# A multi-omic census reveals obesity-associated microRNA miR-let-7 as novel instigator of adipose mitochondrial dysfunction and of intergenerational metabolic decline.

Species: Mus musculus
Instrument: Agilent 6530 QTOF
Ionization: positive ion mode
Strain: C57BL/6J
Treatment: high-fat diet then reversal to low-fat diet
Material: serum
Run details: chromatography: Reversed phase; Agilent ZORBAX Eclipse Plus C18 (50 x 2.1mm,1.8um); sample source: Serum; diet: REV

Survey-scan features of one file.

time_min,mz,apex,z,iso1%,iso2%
2.09,313.042,1.9e3,-,-,-
2.09,200.001,1.7e3,-,-,-
2.09,299.055,1.4e3,-,-,-
2.09,216.045,1.1e3,-,-,-
2.09,163.060,9.8e2,-,-,-
2.09,959.964,8.5e2,-,-,-
2.10,274.127,2.0e3,-,-,-
2.10,185.041,1.2e3,-,-,-
2.10,329.009,1.6e3,-,-,-
2.10,113.963,9.8e2,-,-,-
2.10,320.047,9.7e2,-,-,-
2.10,335.030,8.4e2,-,-,-
2.10,197.999,8.2e2,-,-,-
2.11,172.959,1.8e3,-,-,-
2.11,149.019,1.3e3,-,-,-
2.11,144.064,1.0e3,-,-,-
2.11,419.316,8.5e2,-,-,-
2.12,924.014,1.9e3,-,-,-
2.12,136.047,2.7e3,-,-,-
2.12,191.022,1.4e3,-,-,-
2.12,311.053,1.3e3,-,-,-
2.12,130.044,1.2e3,-,-,-
2.12,116.070,1.1e3,-,-,-
2.14,574.160,1.4e3,-,-,-
2.14,178.123,8.9e2,-,-,-
2.14,243.095,3.6e3,-,-,-
2.14,443.127,3.5e3,1,22,-
2.14,139.966,1.0e3,-,-,-
2.14,293.073,9.1e2,-,-,-
2.15,408.149,4.0e3,1,17,-
2.15,162.110,9.2e2,-,-,-
2.15,369.014,1.8e3,-,-,-
2.15,353.038,1.3e3,-,-,-
2.15,511.175,9.7e2,-,-,-
2.15,367.149,8.2e2,-,-,-
2.15,263.075,7.1e2,-,-,-
2.16,575.126,2.9e3,1,31,-
2.16,159.025,2.0e3,-,-,-
2.17,404.128,2.6e3,-,-,-
2.17,277.149,1.0e3,-,-,-
2.17,374.165,9.0e2,-,-,-
2.17,147.078,1.4e3,-,-,-
2.17,207.985,8.7e2,-,-,-
2.17,130.526,7.4e2,-,-,-
2.18,224.128,1.1e3,-,-,-
2.18,197.995,9.6e2,-,-,-
2.18,263.078,9.1e2,-,-,-
2.19,316.132,1.1e3,-,-,-
2.19,142.960,1.1e3,-,-,-
2.19,234.134,2.4e3,-,-,-
2.19,174.956,8.2e2,-,-,-
2.20,180.989,1.1e3,-,-,-
2.21,130.046,9.8e2,-,-,-
2.21,139.967,7.3e2,-,-,-
2.21,164.074,2.9e3,-,-,-
2.21,152.023,7.8e2,-,-,-
2.21,140.963,7.7e2,-,-,-
2.21,147.109,7.6e2,-,-,-
2.21,175.115,7.0e2,-,-,-
2.22,147.074,1.4e3,-,-,-
2.22,186.072,1.1e3,-,-,-
2.22,151.037,9.5e2,-,-,-
2.22,60.047,9.1e2,-,-,-
2.23,326.088,1.1e3,-,-,-
2.23,185.037,7.3e2,-,-,-
2.24,149.019,1.7e3,-,-,-
2.24,224.129,1.0e3,-,-,-
2.24,219.035,7.1e2,-,-,-
2.24,139.963,9.8e2,-,-,-
2.24,225.000,9.6e2,-,-,-
2.24,69.033,8.1e2,-,-,-
2.24,184.987,6.9e2,-,-,-
2.25,168.063,8.3e2,-,-,-
2.25,128.067,7.7e2,-,-,-
2.25,61.038,7.6e2,-,-,-
2.25,132.226,7.0e2,-,-,-
2.25,216.046,1.2e3,-,-,-
2.25,268.106,1.2e3,-,-,-
2.26,124.086,1.0e3,-,-,-
2.26,85.028,1.0e3,-,-,-
2.27,240.120,1.1e3,-,-,-
2.27,159.065,9.7e2,-,-,-
2.28,195.992,1.1e3,-,-,-
2.28,207.984,8.6e2,-,-,-
2.29,205.058,7.8e2,-,-,-
2.29,198.103,7.2e2,-,-,-
2.29,110.010,1.3e3,-,-,-
2.30,186.076,9.5e2,-,-,-
2.30,183.985,8.2e2,-,-,-
2.31,129.055,1.9e3,-,-,-
2.31,147.076,8.4e2,-,-,-
2.31,132.191,8.3e2,-,-,-
2.31,175.047,8.3e2,-,-,-
2.31,135.101,1.9e3,-,-,-
2.31,263.079,8.0e2,-,-,-
2.32,117.089,1.2e3,-,-,-
2.32,184.985,8.4e2,-,-,-
2.33,157.083,1.9e3,-,-,-
2.33,151.034,1.1e3,-,-,-
2.33,419.315,8.5e2,-,-,-
2.33,230.156,8.2e2,-,-,-
2.33,115.527,7.0e2,-,-,-
2.34,243.134,2.8e3,-,-,-
2.34,180.990,1.1e3,-,-,-
2.34,172.097,9.0e2,-,-,-
2.34,217.094,7.8e2,-,-,-
2.34,215.136,7.5e2,-,-,-
2.34,370.158,3.8e3,1,22,-
2.34,464.081,1.9e3,-,-,-
2.34,349.325,6.8e2,-,-,-
2.35,178.122,1.5e3,-,-,-
2.35,144.061,1.2e3,-,-,-
2.35,291.073,1.2e3,1,30,-
2.35,204.124,7.5e2,-,-,-
2.35,206.042,7.1e2,-,-,-
2.36,221.093,4.1e3,1,18,-
2.36,224.127,1.1e3,-,-,-
2.36,185.041,8.9e2,-,-,-
2.36,167.013,1.4e3,-,-,-
2.36,144.098,1.4e3,-,-,-
2.36,184.059,1.2e3,-,-,-
2.36,142.959,7.1e2,-,-,-
2.37,84.960,1.1e3,-,-,-
2.37,274.128,2.0e3,-,-,-
2.37,133.103,1.1e3,-,-,-
2.37,186.075,1.0e3,-,-,-
2.37,204.119,8.1e2,-,-,-
2.38,186.078,1.0e3,-,-,-
2.39,199.999,1.2e3,-,-,-
2.39,113.964,1.2e3,-,-,-
2.39,137.049,1.1e3,-,-,-
2.39,243.017,6.9e2,-,-,-
2.40,149.018,3.5e3,-,-,-
2.40,233.060,3.0e3,-,-,-
2.40,136.050,3.0e3,-,-,-
2.40,225.002,1.2e3,-,-,-
2.40,219.044,1.0e3,-,-,-
2.40,189.009,8.9e2,-,-,-
2.40,216.046,2.1e3,-,-,-
2.40,241.019,8.6e2,-,-,-
2.40,226.963,7.3e2,-,-,-
2.41,188.049,2.6e3,-,-,-
2.41,172.957,2.3e3,-,-,-
2.41,224.997,1.2e3,-,-,-
2.41,263.074,8.9e2,-,-,-
2.41,268.104,7.5e2,-,-,-
2.41,147.110,7.1e2,-,-,-
2.41,262.163,7.5e2,-,-,-
2.42,203.052,2.1e3,-,-,-
2.42,441.298,7.0e2,-,-,-
2.42,194.117,1.1e3,-,-,-
2.43,142.962,1.1e3,-,-,-
2.43,174.953,6.9e2,-,-,-
2.44,131.928,9.8e2,-,-,-
2.44,61.038,8.3e2,-,-,-
2.45,160.075,1.5e3,-,-,-
2.45,128.069,7.3e2,-,-,-
2.46,152.027,9.3e2,-,-,-
2.46,142.052,7.5e2,-,-,-
2.46,959.964,7.5e2,-,-,-
2.46,156.043,1.6e3,-,-,-
2.46,133.104,9.1e2,-,-,-
2.46,84.963,8.7e2,-,-,-
2.47,154.967,1.3e3,-,-,-
2.47,124.086,1.2e3,-,-,-
2.47,90.507,1.1e3,-,-,-
2.47,146.076,9.2e2,-,-,-
2.47,159.967,7.2e2,-,-,-
2.47,138.969,7.0e2,-,-,-
2.47,159.006,1.0e3,-,-,-
2.47,180.989,1.0e3,-,-,-
2.47,131.931,9.5e2,-,-,-
2.48,183.986,1.0e3,-,-,-
2.49,142.959,9.5e2,-,-,-
2.50,259.126,2.5e3,-,-,-
2.50,154.970,1.2e3,-,-,-
2.50,186.076,8.6e2,-,-,-
2.50,263.073,9.5e2,-,-,-
2.51,315.999,2.9e3,-,-,-
2.51,147.076,1.2e3,-,-,-
2.51,149.987,9.3e2,-,-,-
2.52,469.108,1.4e3,1,38,-
2.52,60.046,8.3e2,-,-,-
2.52,131.069,7.2e2,-,-,-
2.52,151.035,1.0e3,-,-,-
2.52,348.171,9.7e2,-,-,-
2.53,389.134,1.0e3,-,-,-
2.53,236.114,9.6e2,-,-,-
2.54,258.095,3.9e3,-,-,-
2.54,144.065,3.0e3,-,-,-
2.54,184.984,9.7e2,-,-,-
2.54,146.078,8.1e2,-,-,-
2.55,147.070,2.8e3,-,-,-
2.55,131.929,1.3e3,-,-,-
2.55,90.508,1.1e3,-,-,-
2.55,87.046,1.0e3,-,-,-
2.55,142.964,9.9e2,-,-,-
2.55,195.997,8.8e2,-,-,-
2.55,103.039,2.9e3,-,-,-
2.55,218.996,1.7e3,-,-,-
2.55,209.039,1.2e3,-,-,-
2.55,249.028,1.1e3,-,-,-
2.56,119.071,2.9e3,-,-,-
2.56,87.043,1.6e3,-,-,-
2.56,95.026,1.3e3,-,-,-
2.56,72.937,8.4e2,-,-,-
2.57,133.088,2.9e3,-,-,-
2.57,45.034,2.0e3,-,-,-
2.57,167.011,1.3e3,-,-,-
2.57,205.019,8.1e2,-,-,-
2.58,196.154,8.2e2,-,-,-
2.59,154.970,1.2e3,-,-,-
2.59,163.058,6.9e2,-,-,-
2.60,174.958,8.1e2,-,-,-
2.60,257.970,7.8e2,-,-,-
2.60,130.083,7.1e2,-,-,-
2.61,181.986,9.9e2,-,-,-
2.61,180.992,9.0e2,-,-,-
2.61,140.962,8.9e2,-,-,-
2.61,419.313,8.7e2,-,-,-
2.61,133.095,7.5e2,-,-,-
2.63,194.118,1.3e3,-,-,-
2.63,180.990,1.1e3,-,-,-
2.63,140.068,2.7e3,-,-,-
2.63,230.101,7.1e2,-,-,-
2.64,203.051,1.2e3,-,-,-
2.64,249.144,1.2e3,-,-,-
2.64,224.127,8.4e2,-,-,-
2.64,257.964,7.3e2,-,-,-
2.64,96.961,7.2e2,-,-,-
2.65,223.990,1.3e3,-,-,-
2.65,203.055,9.8e2,-,-,-
2.66,156.041,1.0e3,-,-,-
2.66,127.040,8.7e2,-,-,-
2.66,441.295,8.1e2,-,-,-
2.66,136.051,1.8e3,-,-,-
2.66,159.968,1.1e3,-,-,-
2.66,90.508,1.1e3,-,-,-
2.67,263.077,1.0e3,-,-,-
2.67,128.068,8.0e2,-,-,-
2.67,130.964,9.7e2,-,-,-
2.68,144.062,7.4e2,-,-,-
2.68,159.002,1.0e3,-,-,-
2.68,184.987,8.8e2,-,-,-
2.68,159.969,7.3e2,-,-,-
2.69,223.988,1.1e3,-,-,-
2.71,416.121,1.6e3,-,-,-
2.71,84.081,3.4e3,1,12,-
2.71,61.066,1.8e3,-,-,-
2.71,142.960,1.4e3,-,-,-
2.71,102.090,1.1e3,-,-,-
2.71,159.064,9.1e2,-,-,-
2.71,418.119,8.5e2,-,-,-
2.71,198.001,8.0e2,-,-,-
2.71,207.987,7.7e2,-,-,-
2.71,102.127,6.8e2,-,-,-
2.72,43.055,4.0e3,-,-,-
2.72,327.191,1.8e3,1,22,-
2.72,257.969,9.6e2,-,-,-
2.72,119.086,7.0e2,-,-,-
2.72,181.989,9.3e2,-,-,-
2.72,60.045,8.0e2,-,-,-
2.72,199.083,7.7e2,-,-,-
2.72,193.096,7.1e2,-,-,-
2.73,133.055,9.9e2,-,-,-
2.73,417.117,3.3e3,-,-,-
2.73,290.160,2.8e3,-,-,-
2.73,42.034,2.6e3,-,-,-
2.73,142.061,1.2e3,-,-,-
2.73,178.213,8.4e2,-,-,-
2.73,277.025,8.4e2,-,-,-
2.74,221.091,1.9e3,-,-,-
2.74,195.994,1.3e3,-,-,-
2.74,221.094,1.4e3,-,-,-
2.74,115.060,1.1e3,-,-,-
2.74,159.069,1.0e3,-,-,-
2.74,197.998,9.3e2,-,-,-
2.74,201.002,7.8e2,-,-,-
2.75,121.138,4.2e3,-,-,-
2.77,142.056,8.8e2,-,-,-
2.77,131.928,7.7e2,-,-,-
2.77,140.962,8.0e2,-,-,-
2.77,351.178,7.9e2,-,-,-
2.78,98.984,1.8e3,-,-,-
2.78,174.955,8.7e2,-,-,-
2.78,194.117,8.6e2,-,-,-
2.79,151.035,1.2e3,-,-,-
2.79,154.967,1.3e3,-,-,-
2.79,147.075,8.6e2,-,-,-
2.80,140.961,1.0e3,-,-,-
2.80,60.045,8.2e2,-,-,-
2.80,230.099,7.9e2,-,-,-
2.80,123.058,7.1e2,-,-,-
2.81,924.014,1.7e3,-,-,-
2.81,181.985,8.3e2,-,-,-
2.82,207.985,1.0e3,-,-,-
2.82,102.089,1.0e3,-,-,-
2.82,139.964,1.4e3,-,-,-
2.82,340.164,7.9e2,-,-,-
2.83,130.966,1.1e3,-,-,-
2.83,144.061,9.3e2,-,-,-
2.83,152.027,7.3e2,-,-,-
2.83,96.961,8.4e2,-,-,-
2.84,97.969,3.0e3,-,-,-
2.84,148.097,1.5e3,-,-,-
2.84,156.048,1.1e3,-,-,-
2.84,186.077,8.0e2,-,-,-
2.84,130.046,9.1e2,-,-,-
2.84,128.069,7.5e2,-,-,-
2.86,167.013,1.5e3,-,-,-
2.86,203.052,9.9e2,-,-,-
2.86,183.986,9.5e2,-,-,-
2.86,127.040,8.1e2,-,-,-
2.86,234.948,6.9e2,-,-,-
2.87,257.970,8.1e2,-,-,-
2.87,178.117,1.5e3,-,-,-
2.87,171.992,6.9e2,-,-,-
2.88,146.073,9.5e2,-,-,-
2.88,130.964,7.7e2,-,-,-
2.88,263.079,6.9e2,-,-,-
2.88,100.154,6.9e2,-,-,-
2.89,138.966,8.4e2,-,-,-
2.89,198.000,7.2e2,-,-,-
2.89,223.105,9.9e2,-,-,-
2.89,207.983,9.6e2,-,-,-
2.90,68.994,1.0e3,-,-,-
2.90,149.988,1.0e3,-,-,-
2.91,124.086,1.2e3,-,-,-
2.91,203.048,1.1e3,-,-,-
2.92,115.040,3.1e3,-,-,-
2.92,90.008,1.1e3,-,-,-
2.92,249.121,1.1e3,-,-,-
2.92,419.314,8.2e2,-,-,-
2.92,441.295,7.4e2,-,-,-
2.92,290.158,6.8e2,-,-,-
2.93,178.117,1.1e3,-,-,-
2.93,61.039,9.8e2,-,-,-
2.93,144.051,8.5e2,-,-,-
2.93,252.996,6.9e2,-,-,-
2.93,200.996,6.8e2,-,-,-
2.93,227.996,2.0e3,-,-,-
2.93,87.044,1.5e3,-,-,-
2.93,224.127,1.4e3,-,-,-
2.93,130.967,1.2e3,-,-,-
2.93,194.118,1.1e3,-,-,-
2.93,203.011,1.1e3,-,-,-
2.93,146.070,8.5e2,-,-,-
2.93,959.967,8.0e2,-,-,-
2.93,152.023,7.4e2,-,-,-
2.94,139.966,1.2e3,-,-,-
2.94,161.080,8.7e2,-,-,-
2.94,101.078,1.2e3,-,-,-
2.94,131.929,8.4e2,-,-,-
2.95,154.968,1.5e3,-,-,-
2.95,99.044,1.4e3,-,-,-
2.95,207.984,8.4e2,-,-,-
2.96,195.995,1.1e3,-,-,-
2.96,156.042,1.7e3,-,-,-
2.96,186.076,1.2e3,-,-,-
2.96,185.037,1.0e3,-,-,-
2.96,180.989,9.2e2,-,-,-
2.96,151.093,6.9e2,-,-,-
2.97,123.097,8.9e2,-,-,-
2.97,131.930,8.3e2,-,-,-
2.98,159.967,1.0e3,-,-,-
2.98,146.076,8.2e2,-,-,-
2.98,140.961,7.7e2,-,-,-
2.99,110.010,1.8e3,-,-,-
2.99,207.987,9.5e2,-,-,-
2.99,419.317,8.8e2,-,-,-
2.99,223.990,1.2e3,-,-,-
2.99,257.970,8.0e2,-,-,-
2.99,83.060,7.2e2,-,-,-
3.00,197.997,8.5e2,-,-,-
3.00,145.048,2.0e3,-,-,-
3.00,184.984,1.1e3,-,-,-
3.00,217.154,1.0e3,-,-,-
3.00,257.963,7.6e2,-,-,-
3.01,159.003,1.3e3,-,-,-
3.01,158.962,3.5e3,-,-,-
3.01,119.089,6.9e2,-,-,-
3.03,279.134,1.5e3,-,-,-
3.03,195.993,1.1e3,-,-,-
3.03,307.063,2.0e3,-,-,-
3.03,147.075,7.3e2,-,-,-
3.04,61.008,2.4e3,-,-,-
3.04,127.038,7.4e2,-,-,-
3.04,156.045,1.8e3,-,-,-
3.04,146.074,9.1e2,-,-,-
3.05,184.983,9.5e2,-,-,-
3.05,133.049,7.4e2,-,-,-
3.05,161.016,9.0e2,-,-,-
3.06,253.025,1.2e3,-,-,-
3.06,142.055,8.4e2,-,-,-
3.06,132.001,6.9e2,-,-,-
3.07,253.027,1.2e3,-,-,-
3.07,203.051,1.1e3,-,-,-
3.08,212.000,8.8e2,-,-,-
3.08,197.996,8.6e2,-,-,-
3.08,143.959,8.2e2,-,-,-
